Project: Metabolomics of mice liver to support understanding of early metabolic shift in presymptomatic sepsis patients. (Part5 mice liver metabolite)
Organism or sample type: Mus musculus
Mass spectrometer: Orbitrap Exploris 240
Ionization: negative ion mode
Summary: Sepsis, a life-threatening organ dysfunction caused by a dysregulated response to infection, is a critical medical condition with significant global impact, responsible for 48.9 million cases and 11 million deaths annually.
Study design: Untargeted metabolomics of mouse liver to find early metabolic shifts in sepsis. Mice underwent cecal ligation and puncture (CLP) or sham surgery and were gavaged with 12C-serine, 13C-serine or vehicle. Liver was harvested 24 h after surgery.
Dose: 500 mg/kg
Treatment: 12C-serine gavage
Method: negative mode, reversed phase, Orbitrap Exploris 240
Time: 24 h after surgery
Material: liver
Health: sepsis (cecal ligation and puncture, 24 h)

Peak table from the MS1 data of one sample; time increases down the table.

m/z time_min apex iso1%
162.934 10.26 4.2e4 -
397.139 10.26 4.1e4 -
426.829 10.26 3.5e4 -
173.876 10.26 3.1e4 -
454.134 10.28 3.5e4 -
276.897 10.29 3.3e4 -
538.826 10.29 3.2e4 -
517.780 10.29 3.2e4 -
102.934 10.30 9.0e4 -
394.818 10.30 3.8e4 -
434.153 10.30 3.7e4 -
327.906 10.30 3.6e4 -
178.904 10.30 3.4e4 -
367.877 10.30 3.3e4 -
203.074 10.30 3.0e4 -
285.853 10.31 4.0e4 -
299.824 10.31 3.2e4 -
221.843 10.31 3.0e4 -
493.819 10.32 3.1e4 -
83.931 10.33 4.6e4 -
147.942 10.33 4.3e4 -
365.884 10.33 4.3e4 -
474.781 10.33 4.1e4 -
218.952 10.33 3.2e4 -
214.880 10.33 3.2e4 -
324.908 10.34 3.2e4 -
130.984 10.34 3.1e4 -
318.798 10.35 5.6e4 -
294.880 10.35 4.2e4 -
756.740 10.35 3.2e4 -
187.098 10.35 3.1e4 -
174.865 10.35 3.0e4 -
186.853 10.36 3.0e4 -
624.707 10.37 3.6e4 -
507.876 10.37 3.4e4 -
481.793 10.37 2.8e4 -
498.784 10.38 1.3e5 -
219.951 10.38 1.3e5 -
223.901 10.38 1.2e5 -
200.859 10.38 1.2e5 -
350.857 10.38 1.0e5 -
500.785 10.38 1.0e5 -
561.865 10.38 8.4e4 -
89.941 10.38 4.0e4 -
102.934 10.40 8.7e4 -
141.936 10.40 3.4e4 -
248.922 10.40 3.4e4 -
667.706 10.40 3.4e4 -
573.789 10.41 4.7e4 -
519.778 10.41 3.8e4 -
157.863 10.42 3.9e4 -
464.164 10.42 3.7e4 -
244.884 10.42 3.2e4 -
299.259 10.43 3.6e4 -
450.842 10.43 3.1e4 -
367.877 10.43 2.9e4 -
187.098 10.44 3.4e4 -
259.872 10.44 3.3e4 -
426.829 10.44 3.3e4 -
114.949 10.44 3.3e4 -
199.894 10.44 3.2e4 -
147.935 10.44 3.1e4 -
306.859 10.45 4.9e4 -
293.179 10.45 4.3e4 -
158.939 10.45 3.5e4 -
722.792 10.45 2.9e4 -
330.899 10.46 3.9e4 -
335.881 10.46 3.7e4 -
455.787 10.46 3.5e4 -
174.952 10.46 2.9e4 -
517.779 10.47 3.5e4 -
766.695 10.47 3.4e4 -
219.951 10.48 1.1e5 -
541.825 10.48 4.0e4 -
349.903 10.49 3.6e4 -
314.848 10.49 3.6e4 -
123.911 10.49 3.4e4 -
557.871 10.51 4.2e4 -
556.720 10.51 4.1e4 -
297.925 10.52 4.7e4 -
748.723 10.53 3.4e4 -
218.952 10.53 3.2e4 -
201.911 10.53 3.0e4 -
223.902 10.54 1.4e5 -
117.000 10.54 3.4e4 -
147.942 10.54 3.0e4 -
231.871 10.55 3.7e4 -
348.839 10.55 3.3e4 -
624.755 10.56 4.4e4 -
657.749 10.57 5.4e4 -
238.858 10.57 4.2e4 -
384.874 10.57 3.8e4 -
417.849 10.57 3.7e4 -
507.876 10.57 3.5e4 -
518.831 10.57 3.3e4 -
181.907 10.57 3.1e4 -
493.819 10.57 2.9e4 -
463.891 10.58 4.4e4 -
159.887 10.58 4.2e4 -
131.944 10.58 3.4e4 -
394.818 10.58 3.1e4 -
130.875 10.58 3.0e4 -
186.934 10.59 4.1e4 -
418.846 10.59 3.0e4 -
127.942 10.60 4.7e4 -
132.923 10.60 4.1e4 -
260.902 10.60 4.0e4 -
259.872 10.60 3.9e4 -
251.915 10.60 3.7e4 -
414.851 10.60 3.6e4 -
83.931 10.60 3.3e4 -
203.074 10.60 3.0e4 -
146.942 10.60 2.9e4 -
766.695 10.60 2.8e4 -
426.103 10.62 4.2e4 -
669.750 10.62 3.6e4 -
136.906 10.62 3.1e4 -
214.926 10.62 2.9e4 -
306.908 10.62 2.9e4 -
219.951 10.63 1.2e5 -
278.890 10.63 4.9e4 -
466.794 10.63 4.2e4 -
464.803 10.63 3.9e4 -
147.939 10.63 3.7e4 -
230.905 10.63 3.4e4 -
617.768 10.64 4.2e4 -
157.863 10.64 4.1e4 -
124.891 10.64 3.5e4 -
437.814 10.64 3.1e4 -
102.934 10.65 7.6e4 -
141.936 10.65 4.4e4 -
451.808 10.65 4.0e4 -
550.800 10.65 3.3e4 -
214.880 10.65 3.0e4 -
657.717 10.65 2.9e4 -
535.807 10.66 3.6e4 -
654.720 10.66 3.6e4 -
611.717 10.66 3.6e4 -
178.904 10.66 2.9e4 -
261.881 10.66 2.9e4 -
468.817 10.67 3.7e4 -
538.826 10.67 3.3e4 -
187.873 10.67 3.2e4 -
579.812 10.67 3.2e4 -
306.859 10.67 3.2e4 -
199.894 10.67 2.9e4 -
556.720 10.68 3.8e4 -
455.786 10.68 3.0e4 -
513.311 10.69 1.1e5 -
327.831 10.69 4.4e4 -
101.981 10.69 4.3e4 -
672.780 10.69 3.7e4 -
541.825 10.69 3.6e4 -
173.876 10.69 2.9e4 -
524.775 10.70 4.6e4 -
778.711 10.70 3.6e4 -
553.876 10.70 3.4e4 -
75.009 10.70 2.8e4 -
102.934 10.71 7.5e4 -
330.827 10.71 3.3e4 -
251.915 10.71 3.0e4 -
518.831 10.72 3.6e4 -
462.879 10.74 7.3e4 -
212.922 10.74 5.1e4 -
342.854 10.74 4.0e4 -
187.097 10.74 3.2e4 -
102.934 10.76 7.8e4 -
182.902 10.76 4.2e4 -
114.949 10.76 3.2e4 -
172.894 10.77 4.4e4 -
744.784 10.77 4.1e4 -
320.834 10.77 3.7e4 -
154.974 10.77 3.0e4 -
321.211 10.78 8.0e4 -
538.801 10.78 3.8e4 -
257.920 10.78 3.5e4 -
403.849 10.78 3.2e4 -
156.895 10.79 4.0e4 -
343.893 10.79 3.1e4 -
372.901 10.80 4.5e4 -
550.800 10.80 3.7e4 -
519.778 10.80 3.7e4 -
594.839 10.80 3.4e4 -
608.736 10.80 3.4e4 -
324.846 10.80 3.2e4 -
407.879 10.80 3.1e4 -
248.922 10.80 2.9e4 -
141.868 10.80 2.9e4 -
738.767 10.81 5.0e4 -
199.887 10.81 3.8e4 -
766.694 10.81 3.2e4 -
178.904 10.81 3.1e4 -
557.337 10.82 6.6e4 -
308.864 10.82 4.4e4 -
522.777 10.82 4.1e4 -
324.908 10.82 3.7e4 -
191.932 10.83 5.1e4 -
544.819 10.83 3.8e4 -
358.841 10.83 3.7e4 -
582.881 10.83 3.5e4 -
221.843 10.83 3.0e4 -
530.792 10.83 3.0e4 -
192.890 10.83 2.8e4 -
394.818 10.85 3.4e4 -
193.997 10.85 3.2e4 -
327.906 10.85 3.0e4 -
756.740 10.86 3.3e4 -
690.750 10.86 3.1e4 -
102.934 10.87 6.8e4 -
748.722 10.88 4.2e4 -
344.864 10.88 3.5e4 -
145.924 10.88 3.5e4 -
131.944 10.88 3.2e4 -
171.947 10.88 3.2e4 -
464.880 10.88 3.1e4 -
212.921 10.89 5.5e4 -
309.857 10.89 4.6e4 -
288.937 10.89 4.1e4 -
178.961 10.89 3.6e4 -
126.905 10.89 3.3e4 -
338.874 10.90 1.5e5 -
500.784 10.90 8.9e4 -
561.865 10.90 8.1e4 -
102.934 10.90 7.8e4 -
262.859 10.90 6.4e4 -
597.790 10.90 4.6e4 -
451.808 10.90 4.1e4 -
302.874 10.90 4.0e4 -
591.761 10.90 3.0e4 -
289.895 10.91 4.7e4 -
231.871 10.91 4.3e4 -
202.929 10.91 3.9e4 -
186.853 10.91 3.9e4 -
181.907 10.91 3.8e4 -
170.833 10.91 3.4e4 -
166.994 10.91 3.1e4 -
219.951 10.92 1.1e5 -
175.962 10.92 7.0e4 -
462.878 10.92 6.3e4 -
601.363 10.92 3.9e4 -
539.825 10.92 3.5e4 -
417.849 10.92 3.4e4 -
292.883 10.92 3.4e4 -
320.833 10.92 2.9e4 -
747.692 10.93 5.7e4 -
260.917 10.93 4.0e4 -
251.915 10.93 3.8e4 -
183.856 10.94 1.1e5 -
212.911 10.94 1.1e5 -
241.914 10.94 7.7e4 -
228.897 10.94 4.0e4 -
86.947 10.94 3.5e4 -
203.074 10.94 3.2e4 -
358.841 10.96 4.1e4 -
624.707 10.96 3.9e4 -
191.946 10.96 3.6e4 -
477.779 10.96 3.0e4 -
330.899 10.96 2.9e4 -
244.884 10.97 2.9e4 -
679.705 10.97 2.9e4 -
290.890 10.98 3.9e4 -
790.696 10.98 3.9e4 -
544.819 10.98 3.9e4 -
224.909 10.98 3.8e4 -
455.787 10.98 3.6e4 -
173.876 10.98 3.5e4 -
526.810 10.98 3.2e4 -
778.712 10.99 3.4e4 -
276.896 10.99 3.3e4 -
190.924 10.99 3.0e4 -
678.797 11.00 2.8e4 -
101.981 11.01 3.5e4 -
394.818 11.01 3.5e4 -
557.871 11.01 3.4e4 -
518.831 11.02 3.9e4 -
256.921 11.02 3.3e4 -
260.902 11.02 3.2e4 -
159.887 11.03 4.0e4 -
414.851 11.03 3.2e4 -
149.004 11.04 3.9e4 -
271.228 11.04 3.7e4 -
550.800 11.04 3.7e4 -
525.772 11.04 3.3e4 -
170.833 11.05 4.0e4 -
616.768 11.05 4.0e4 -
579.814 11.05 3.4e4 -
178.904 11.05 3.3e4 -
218.868 11.05 3.3e4 -
147.942 11.05 3.2e4 -
102.933 11.06 8.4e4 -
250.884 11.06 4.5e4 -
404.955 11.06 4.0e4 -
407.879 11.06 4.0e4 -
483.792 11.06 3.7e4 -
657.718 11.06 3.3e4 -
230.905 11.06 3.2e4 -
474.781 11.06 3.1e4 -
308.864 11.08 5.5e4 -
538.801 11.08 4.2e4 -
342.825 11.08 3.5e4 -
324.908 11.08 3.3e4 -
606.788 11.08 3.1e4 -
343.893 11.08 3.0e4 -
130.984 11.08 3.0e4 -
488.808 11.08 2.9e4 -
223.951 11.09 4.8e4 -
204.974 11.09 3.9e4 -
450.842 11.09 3.6e4 -
669.750 11.09 3.5e4 -
186.853 11.09 3.0e4 -
602.765 11.09 2.9e4 -
553.876 11.10 3.7e4 -
187.098 11.10 3.3e4 -
162.934 11.11 4.3e4 -
201.867 11.11 4.1e4 -
426.829 11.11 4.1e4 -
271.874 11.11 4.1e4 -
285.853 11.11 3.9e4 -
186.934 11.11 3.8e4 -
259.872 11.11 3.1e4 -
219.951 11.12 1.4e5 -
292.883 11.12 5.1e4 -
104.929 11.12 4.9e4 -
216.870 11.12 4.1e4 -
202.929 11.12 4.0e4 -
654.720 11.12 3.9e4 -
365.884 11.12 3.8e4 -
498.850 11.12 3.7e4 -
157.863 11.12 3.6e4 -
280.869 11.12 3.3e4 -
232.840 11.12 3.3e4 -
187.873 11.12 3.2e4 -
556.720 11.12 3.0e4 -
188.888 11.13 5.7e4 -
355.850 11.13 3.3e4 -
159.008 11.13 3.0e4 -
149.004 11.14 4.1e4 -
228.897 11.14 3.9e4 -
142.929 11.14 3.6e4 -
261.881 11.14 3.3e4 -
218.952 11.14 3.2e4 -
199.894 11.14 3.0e4 -
482.811 11.14 2.9e4 -
342.854 11.15 4.4e4 -
611.717 11.15 4.4e4 -
519.778 11.15 3.9e4 -
394.817 11.15 3.5e4 -
754.740 11.16 5.1e4 -
320.834 11.16 3.8e4 -
414.851 11.16 3.8e4 -
321.872 11.17 3.3e4 -
189.940 11.17 3.2e4 -
294.880 11.18 3.5e4 -
418.846 11.20 3.8e4 -
262.858 11.20 3.5e4 -
166.994 11.21 3.9e4 -
481.793 11.21 3.3e4 -
235.827 11.21 3.1e4 -
114.949 11.21 3.0e4 -
223.901 11.22 1.4e5 -
256.868 11.22 4.4e4 -
101.981 11.22 3.6e4 -
224.909 11.22 3.4e4 -
84.991 11.22 3.0e4 -
102.934 11.23 7.8e4 -
117.000 11.23 3.5e4 -
292.884 11.23 2.9e4 -
624.708 11.24 3.9e4 -
318.798 11.24 3.3e4 -
426.104 11.25 3.4e4 -
541.824 11.25 3.3e4 -
335.881 11.25 3.2e4 -
171.947 11.26 5.0e4 -
654.806 11.26 4.8e4 -
518.831 11.27 4.3e4 -
324.908 11.27 4.1e4 -
178.904 11.27 3.5e4 -
756.740 11.27 3.4e4 -
532.810 11.27 3.4e4 -
176.949 11.28 4.4e4 -
582.881 11.28 3.5e4 -
598.855 11.29 4.3e4 -
157.863 11.29 3.9e4 -
522.776 11.29 3.7e4 -
260.917 11.29 3.4e4 -
123.911 11.29 3.3e4 -
119.033 11.31 3.6e4 -
474.780 11.31 3.5e4 -
565.837 11.31 3.3e4 -
437.814 11.31 3.1e4 -
126.874 11.32 5.1e4 -
384.874 11.32 4.9e4 -
398.887 11.32 3.3e4 -
238.858 11.32 2.9e4 -
146.884 11.33 5.4e4 -
455.787 11.33 3.3e4 -
462.878 11.34 7.1e4 -
372.901 11.34 4.2e4 -
363.882 11.34 3.9e4 -
517.779 11.34 3.7e4 -
